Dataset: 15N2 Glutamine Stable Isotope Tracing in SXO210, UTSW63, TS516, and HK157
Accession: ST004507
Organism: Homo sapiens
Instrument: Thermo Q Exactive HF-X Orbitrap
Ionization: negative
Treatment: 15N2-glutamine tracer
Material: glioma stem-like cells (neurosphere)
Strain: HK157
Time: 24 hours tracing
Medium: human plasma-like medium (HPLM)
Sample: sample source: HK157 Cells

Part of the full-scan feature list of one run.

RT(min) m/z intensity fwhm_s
1.09 76.970 5.9e5 9
1.09 336.327 4.8e5 5
1.09 350.306 1.9e5 6
1.09 311.974 1.9e5 8
1.09 384.835 1.5e5 5
1.09 384.986 1.5e5 5
1.11 788.545 6.0e5 6
1.11 277.184 5.5e5 6
1.11 279.233 4.7e5 12
1.11 840.576 4.6e5 5
1.11 790.561 4.1e5 6
1.11 269.248 3.9e5 7
1.11 276.111 3.4e5 6
1.11 226.181 3.2e5 7
1.11 209.085 3.2e5 5
1.11 321.174 3.0e5 6
1.11 752.560 2.9e5 5
1.11 473.282 2.9e5 6
1.11 291.200 2.6e5 7
1.11 883.534 2.3e5 6
1.11 251.201 2.3e5 7
1.11 309.174 2.2e5 5
1.11 716.524 2.2e5 14
1.11 279.127 2.1e5 6
1.11 760.513 2.1e5 6
1.11 239.059 2.1e5 7
1.11 205.159 2.0e5 6
1.11 844.607 2.0e5 6
1.11 224.858 2.0e5 15
1.11 786.529 1.9e5 6
1.11 744.556 1.9e5 6
1.11 435.957 1.8e5 6
1.11 700.529 1.7e5 5
1.11 295.137 1.6e5 6
1.11 835.535 1.5e5 6
1.11 75.009 1.4e5 7
1.11 269.131 1.3e5 6
1.11 814.561 1.3e5 6
1.11 353.200 1.2e5 5
1.11 277.217 1.2e5 6
1.11 714.508 1.2e5 6
1.11 299.259 1.2e5 9
1.11 351.220 1.1e5 17
1.11 794.571 1.1e5 6
1.11 239.201 1.0e5 10
1.11 367.358 1.0e5 5
1.11 384.828 9.9e4 10
1.11 833.518 9.8e4 7
1.11 252.073 9.6e4 6
1.11 252.016 9.5e4 52
1.11 163.076 9.0e4 7
1.11 740.523 8.5e4 12
1.11 127.003 8.5e4 12
1.11 127.015 8.4e4 7
1.11 913.580 8.3e4 9
1.11 764.544 7.9e4 6
1.11 233.154 7.6e4 8
1.11 333.280 6.8e4 10
1.11 769.559 6.7e4 6
1.11 699.497 6.5e4 6
1.11 307.264 6.4e4 6
1.11 187.097 6.4e4 38
1.11 804.612 6.0e4 9
1.11 765.527 5.3e4 8
1.11 110.024 4.6e4 8
1.12 220.083 4.6e5 7
1.12 121.031 4.6e5 9
1.12 236.096 4.3e5 6
1.12 742.539 3.4e5 6
1.12 750.545 2.6e5 6
1.12 225.186 2.5e5 10
1.12 838.561 2.4e5 12
1.12 269.212 2.2e5 7
1.12 861.549 2.0e5 6
1.12 279.163 1.9e5 6
1.12 836.544 1.8e5 6
1.12 722.513 1.7e5 6
1.12 812.545 1.6e5 6
1.12 267.233 1.3e5 6
1.12 110.007 1.2e5 67
1.12 291.163 1.2e5 5
1.12 249.153 1.1e5 6
1.12 309.153 1.1e5 6
1.12 271.228 1.1e5 5
1.12 303.232 1.0e5 6
1.12 299.201 8.9e4 6
1.12 183.012 8.7e4 7
1.12 70.817 7.0e4 6
1.12 307.195 5.0e4 13
1.14 766.539 2.0e5 6
1.14 114.936 1.7e5 14
1.14 165.041 1.5e5 14
1.14 213.186 1.3e5 17
1.14 509.288 1.0e5 12
1.14 166.016 9.6e4 31
1.14 726.544 9.5e4 6
1.14 317.250 9.1e4 10
1.14 842.588 8.7e4 6
1.14 255.246 7.9e4 6
1.14 99.045 4.6e4 14
1.16 89.024 2.2e5 100
1.16 746.513 7.7e4 16
1.16 305.048 5.6e4 7
1.20 107.956 1.9e5 6
1.20 94.936 7.3e4 5
1.22 255.158 3.6e5 16
1.22 276.070 3.2e5 9
1.22 283.354 1.4e5 8
1.22 241.054 1.1e5 8
1.22 687.544 8.9e4 15
1.22 239.096 8.5e4 8
1.22 204.088 8.3e4 12
1.22 269.139 7.9e4 9
1.22 295.122 7.4e4 10
1.22 313.175 7.2e4 15
1.22 779.579 5.6e4 14
1.22 237.080 5.3e4 16
1.22 197.154 4.8e4 8
1.22 796.586 4.4e4 13
1.24 255.309 2.4e5 8
1.24 87.009 2.2e5 70
1.24 169.015 2.0e5 20
1.24 251.141 1.5e5 12
1.24 762.585 1.3e5 13
1.24 221.131 1.3e5 10
1.24 162.982 1.1e5 6
1.24 276.613 9.2e4 16
1.24 99.009 9.0e4 21
1.24 88.040 7.5e4 45
1.24 337.236 7.4e4 22
1.24 227.165 5.7e4 14
1.24 155.071 5.7e4 8
1.24 127.040 5.4e4 10
1.24 820.599 5.2e4 17
1.26 165.979 4.1e5 8
1.26 101.024 2.0e5 47
1.26 169.030 2.0e5 7
1.26 160.015 1.9e5 25
1.26 145.015 7.8e4 50
1.26 186.041 5.9e4 30
1.26 379.252 5.6e4 29
1.26 241.181 3.8e4 15
1.28 247.931 1.1e5 6
1.28 321.028 7.1e4 25
1.28 616.471 6.1e4 25
1.28 242.180 3.1e4 8
1.30 170.028 6.5e5 8
1.30 171.139 5.8e5 12
1.30 291.033 3.6e5 8
1.30 255.226 1.1e5 7
1.30 761.516 9.1e4 18
1.30 211.964 7.2e4 35
1.30 89.043 6.8e4 21
1.30 305.033 6.6e4 12
1.30 688.548 4.6e4 11
1.30 115.015 4.2e4 29
1.30 113.061 3.9e4 15
1.32 96.977 2.5e5 10
1.32 213.149 7.9e4 17
1.32 348.275 6.7e4 17
1.32 117.055 4.4e4 15
1.34 255.307 1.3e5 12
1.34 227.038 1.2e5 8
1.34 127.003 8.5e4 12
1.34 188.111 6.7e4 12
1.34 74.025 5.4e4 26
1.36 236.078 1.3e5 13
1.36 85.029 1.3e5 33
1.36 315.254 9.2e4 14
1.36 194.103 7.0e4 10
1.36 160.512 7.0e4 25
1.36 135.045 5.7e4 15
1.36 176.994 5.4e4 35
1.36 80.965 3.5e4 12
1.38 197.040 4.5e5 8
1.38 98.025 2.1e5 252
1.38 225.007 8.9e4 13
1.38 160.911 8.7e4 35
1.38 86.025 8.1e4 29
1.38 157.126 7.4e4 9
1.38 153.055 7.4e4 7
1.38 283.174 6.7e4 18
1.38 120.038 5.5e4 15
1.38 151.040 5.4e4 17
1.38 209.154 5.0e4 12
1.38 131.035 4.9e4 28
1.38 142.004 3.6e4 16
1.38 167.010 3.4e4 16
1.39 136.045 8.5e4 25
1.39 137.012 6.9e4 23
1.39 478.390 6.4e4 20
1.39 94.982 6.2e4 8
1.39 101.080 4.0e4 24
1.39 133.999 4.0e4 10
1.41 164.994 1.1e5 179
1.41 185.998 8.1e4 21
1.41 135.985 7.8e4 17
1.41 253.144 4.6e4 13
1.41 194.020 4.3e4 28
1.41 186.991 3.4e4 9
